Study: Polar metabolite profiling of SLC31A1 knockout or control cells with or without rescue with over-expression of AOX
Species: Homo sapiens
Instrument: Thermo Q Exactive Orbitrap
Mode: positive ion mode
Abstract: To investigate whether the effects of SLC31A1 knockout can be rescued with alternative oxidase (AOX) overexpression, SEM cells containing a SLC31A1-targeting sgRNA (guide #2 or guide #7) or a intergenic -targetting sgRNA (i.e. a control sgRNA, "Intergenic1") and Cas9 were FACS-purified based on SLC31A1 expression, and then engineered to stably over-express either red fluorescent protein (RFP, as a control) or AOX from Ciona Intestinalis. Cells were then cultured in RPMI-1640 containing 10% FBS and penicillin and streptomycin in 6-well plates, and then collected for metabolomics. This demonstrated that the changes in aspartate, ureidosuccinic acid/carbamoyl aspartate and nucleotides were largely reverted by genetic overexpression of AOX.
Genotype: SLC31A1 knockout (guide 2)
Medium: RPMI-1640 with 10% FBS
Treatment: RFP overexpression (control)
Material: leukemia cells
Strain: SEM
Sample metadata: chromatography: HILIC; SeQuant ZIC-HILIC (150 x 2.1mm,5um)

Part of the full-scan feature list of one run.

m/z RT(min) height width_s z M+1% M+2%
646.253 1.54 1.1e5 9 - - -
705.286 1.54 1.1e5 6 - - -
87.839 1.54 1.1e5 6 - - -
864.566 1.54 9.1e4 7 - - -
656.294 1.54 8.0e4 6 - - -
313.273 1.54 7.1e4 4 - - -
716.517 1.56 3.6e5 19 - - -
190.050 1.56 2.9e5 19 - - -
882.596 1.56 2.9e5 15 1 56 -
81.505 1.56 2.4e5 4 - - -
90.177 1.56 2.3e5 7 - - -
87.622 1.56 2.2e5 4 - - -
520.509 1.56 2.0e5 12 - - -
721.502 1.56 1.9e5 15 - - -
672.269 1.56 1.9e5 9 - - -
84.396 1.56 1.9e5 4 - - -
446.991 1.56 1.8e5 6 - - -
702.534 1.56 1.7e5 12 - - -
695.352 1.56 1.4e5 7 - - -
684.196 1.56 1.4e5 7 - - -
554.173 1.56 1.3e5 13 - - -
637.301 1.56 1.3e5 10 - - -
80.502 1.56 9.5e4 12 - - -
610.179 1.56 7.3e4 6 - - -
688.259 1.56 6.8e4 6 - - -
338.341 1.58 2.2e5 13 - - -
457.303 1.58 2.0e5 13 - - -
85.394 1.58 2.0e5 21 - - -
502.040 1.58 1.8e5 12 - - -
884.606 1.58 1.7e5 18 - - -
92.956 1.58 1.5e5 6 - - -
692.289 1.58 1.5e5 9 - - -
88.288 1.58 1.4e5 9 - - -
371.100 1.58 1.3e5 9 - - -
85.170 1.58 1.2e5 10 - - -
482.404 1.58 1.1e5 21 - - -
870.988 1.58 1.0e5 6 - - -
83.617 1.58 1.0e5 28 - - -
818.565 1.58 1.0e5 10 - - -
890.654 1.58 9.6e4 21 - - -
223.064 1.58 9.3e4 9 - - -
92.620 1.58 8.0e4 10 - - -
87.175 1.61 3.3e5 15 - - -
90.177 1.61 3.3e5 15 - - -
822.595 1.61 3.2e5 18 1 49 -
352.320 1.61 2.9e5 13 - - -
824.610 1.61 2.9e5 16 1 61 -
89.953 1.61 2.7e5 13 - - -
92.732 1.61 2.1e5 12 - - -
84.731 1.61 2.0e5 7 - - -
466.174 1.61 2.0e5 15 - - -
279.158 1.61 1.9e5 18 - - -
738.539 1.61 1.8e5 16 1 63 -
421.317 1.61 1.8e5 12 - - -
89.840 1.61 1.6e5 15 - - -
84.283 1.61 1.6e5 16 - - -
313.143 1.61 1.6e5 24 - - -
92.508 1.61 1.6e5 15 - - -
354.335 1.61 1.5e5 7 - - -
89.618 1.61 1.5e5 6 - - -
82.951 1.61 1.4e5 7 - - -
336.325 1.61 1.4e5 15 - - -
690.501 1.61 1.3e5 10 - - -
526.431 1.61 1.2e5 10 - - -
285.094 1.61 1.1e5 75 - - -
381.333 1.61 1.1e5 15 - - -
240.142 1.61 1.1e5 12 - - -
738.502 1.61 1.1e5 12 - - -
85.842 1.61 1.1e5 10 - - -
86.950 1.61 9.6e4 18 - - -
93.068 1.61 9.3e4 13 - - -
81.617 1.61 9.3e4 19 - - -
90.064 1.61 9.2e4 25 - - -
89.952 1.61 9.2e4 9 - - -
424.362 1.61 9.0e4 10 - - -
89.729 1.61 8.4e4 7 - - -
90.401 1.61 6.9e4 19 - - -
720.547 1.63 3.7e5 19 1 46 -
678.499 1.63 3.6e5 13 1 52 -
84.396 1.63 3.2e5 12 - - -
87.397 1.63 3.0e5 18 - - -
327.007 1.63 2.6e5 18 - - -
308.279 1.63 2.6e5 6 - - -
799.632 1.63 2.4e5 25 - - -
820.579 1.63 2.1e5 10 1 54 -
741.522 1.63 2.0e5 16 - - -
87.063 1.63 2.0e5 15 - - -
81.392 1.63 2.0e5 18 - - -
728.517 1.63 1.9e5 13 - - -
717.521 1.63 1.9e5 15 - - -
368.263 1.63 1.7e5 15 - - -
322.294 1.63 1.7e5 12 - - -
209.117 1.63 1.7e5 13 - - -
277.200 1.63 1.5e5 19 - - -
159.065 1.63 1.5e5 10 - - -
692.516 1.63 1.3e5 7 - - -
778.530 1.63 1.3e5 13 1 72 -
293.174 1.63 1.2e5 13 - - -
85.398 1.63 1.2e5 13 - - -
81.170 1.63 1.2e5 10 - - -
392.253 1.63 1.2e5 7 - - -
88.512 1.63 1.2e5 21 - - -
664.525 1.63 1.2e5 18 - - -
886.623 1.63 1.1e5 10 - - -
92.844 1.63 1.0e5 7 - - -
305.268 1.63 1.0e5 25 - - -
373.174 1.63 9.9e4 25 - - -
846.589 1.63 9.9e4 13 - - -
417.335 1.63 9.7e4 9 - - -
438.378 1.63 9.6e4 13 - - -
415.210 1.63 9.5e4 13 - - -
277.237 1.63 9.0e4 19 - - -
82.727 1.63 8.8e4 19 - - -
460.290 1.63 7.9e4 10 - - -
665.456 1.63 7.9e4 18 - - -
771.563 1.66 3.2e5 25 - - -
742.570 1.66 3.1e5 18 1 47 -
678.465 1.66 3.1e5 13 1 41 -
782.591 1.66 3.0e5 13 1 32 -
650.436 1.66 2.9e5 13 1 35 -
387.192 1.66 2.5e5 10 - - -
184.069 1.66 2.0e5 22 - - -
433.330 1.66 1.9e5 19 - - -
291.252 1.66 1.8e5 19 - - -
90.290 1.66 1.6e5 12 - - -
554.285 1.66 1.6e5 12 - - -
79.840 1.66 1.2e5 9 - - -
401.205 1.66 1.2e5 12 - - -
740.553 1.66 1.1e5 16 - - -
728.553 1.66 9.4e4 31 - - -
816.578 1.66 7.3e4 7 - - -
78.614 1.66 7.2e4 7 - - -
85.393 1.66 7.2e4 19 - - -
87.846 1.66 6.3e4 7 - - -
780.582 1.68 3.6e5 51 - - -
676.447 1.68 3.6e5 10 1 34 -
721.588 1.68 3.1e5 21 - - -
864.637 1.68 2.9e5 22 1 43 -
87.734 1.68 2.4e5 21 - - -
329.004 1.68 2.3e5 24 - - -
380.329 1.68 2.2e5 15 - - -
293.195 1.68 2.1e5 12 - - -
556.300 1.68 2.0e5 7 - - -
78.285 1.68 1.8e5 6 - - -
470.067 1.68 1.8e5 13 - - -
209.154 1.68 1.6e5 39 - - -
384.294 1.68 1.5e5 15 - - -
729.586 1.68 1.5e5 16 - - -
501.115 1.68 1.3e5 31 - - -
343.187 1.68 1.3e5 9 - - -
764.551 1.68 1.3e5 15 - - -
179.126 1.68 1.2e5 68 - - -
84.506 1.68 1.1e5 15 - - -
310.222 1.68 1.1e5 21 - - -
888.639 1.68 1.0e5 21 - - -
77.038 1.68 1.0e5 22 - - -
296.206 1.68 9.9e4 16 - - -
502.244 1.68 9.9e4 18 - - -
190.145 1.68 8.1e4 18 - - -
572.332 1.71 3.7e5 10 - - -
689.552 1.71 2.6e5 18 - - -
264.159 1.71 2.6e5 15 - - -
239.128 1.71 2.6e5 19 - - -
760.648 1.71 2.5e5 22 - - -
811.663 1.71 1.8e5 42 - - -
508.303 1.71 1.4e5 10 - - -
81.618 1.71 1.4e5 21 - - -
82.955 1.71 1.3e5 31 - - -
648.420 1.71 1.2e5 10 - - -
279.180 1.71 1.2e5 22 - - -
550.352 1.73 2.6e5 12 - - -
294.226 1.73 1.9e5 16 - - -
192.138 1.73 1.9e5 22 - - -
125.000 1.73 1.7e5 21 - - -
825.651 1.73 1.6e5 31 - - -
636.419 1.73 1.2e5 10 - - -
522.319 1.73 1.1e5 10 - - -
502.293 1.73 9.7e4 7 - - -
167.106 1.73 8.6e4 71 - - -
90.514 1.73 7.2e4 28 - - -
731.601 1.76 2.3e5 43 - - -
358.367 1.76 2.1e5 16 - - -
676.541 1.76 1.8e5 16 - - -
482.323 1.76 1.7e5 13 - - -
608.391 1.76 1.6e5 16 - - -
717.586 1.76 1.5e5 18 - - -
326.253 1.76 1.4e5 10 - - -
760.634 1.76 1.3e5 22 - - -
195.138 1.76 1.2e5 24 - - -
466.328 1.76 1.1e5 6 - - -
330.336 1.76 8.6e4 19 - - -
706.579 1.78 2.2e5 16 - - -
123.080 1.78 1.4e5 60 - - -
622.403 1.78 1.3e5 18 - - -
207.159 1.78 1.2e5 27 - - -
733.582 1.78 9.4e4 13 - - -
791.618 1.81 3.3e5 48 - - -
764.594 1.81 1.9e5 31 - - -
295.210 1.81 1.6e5 21 - - -
781.586 1.81 1.6e5 54 - - -
